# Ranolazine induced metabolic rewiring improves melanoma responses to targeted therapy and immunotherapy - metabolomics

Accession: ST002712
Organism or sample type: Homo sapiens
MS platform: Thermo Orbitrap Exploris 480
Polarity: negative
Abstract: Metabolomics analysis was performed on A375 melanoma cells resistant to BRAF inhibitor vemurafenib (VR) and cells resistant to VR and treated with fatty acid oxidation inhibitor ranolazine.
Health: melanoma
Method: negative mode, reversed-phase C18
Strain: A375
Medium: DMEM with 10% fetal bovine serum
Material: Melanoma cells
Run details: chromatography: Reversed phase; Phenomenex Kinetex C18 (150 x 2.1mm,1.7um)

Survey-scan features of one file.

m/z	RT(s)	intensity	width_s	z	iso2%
600.913	48	1.3e5	5	-	-
856.924	48	1.2e5	2	-	-
611.943	48	1.2e5	4	-	-
645.937	48	1.2e5	2	-	-
654.921	48	1.1e5	5	-	-
565.951	48	8.5e4	2	-	-
384.972	48	8.4e4	4	-	-
518.967	49	6.7e5	7	-	-
788.938	49	2.2e5	5	-	-
548.957	49	1.9e5	8	-	-
551.953	49	1.5e5	5	-	-
386.943	49	1.3e5	4	-	-
682.916	49	1.1e5	4	-	-
664.926	49	9.9e4	4	-	-
840.893	49	8.9e4	4	-	-
648.893	49	8.9e4	7	-	-
693.918	49	7.5e4	2	-	-
878.870	49	7.4e4	4	-	-
692.919	49	7.3e4	5	-	-
368.977	49	7.1e5	9	-	-
464.959	49	4.0e5	9	-	-
382.956	49	3.6e5	15	-	-
624.932	49	2.0e5	5	-	-
704.919	49	1.9e5	4	-	-
604.935	49	1.7e5	2	-	-
706.935	49	1.5e5	6	-	-
466.954	49	1.5e5	6	-	-
397.975	49	1.3e5	6	-	-
113.024	49	1.1e5	9	-	-
480.933	49	1.0e5	4	-	-
572.918	49	9.9e4	5	-	-
730.896	49	9.7e4	4	-	-
596.920	49	6.7e4	4	-	-
690.903	49	1.8e5	6	-	-
509.943	49	8.8e4	3	-	-
168.067	49	8.2e4	3	-	-
529.940	49	7.9e4	3	-	-
555.918	49	7.1e4	3	-	-
556.944	49	2.0e5	6	-	-
652.927	49	1.6e5	8	-	-
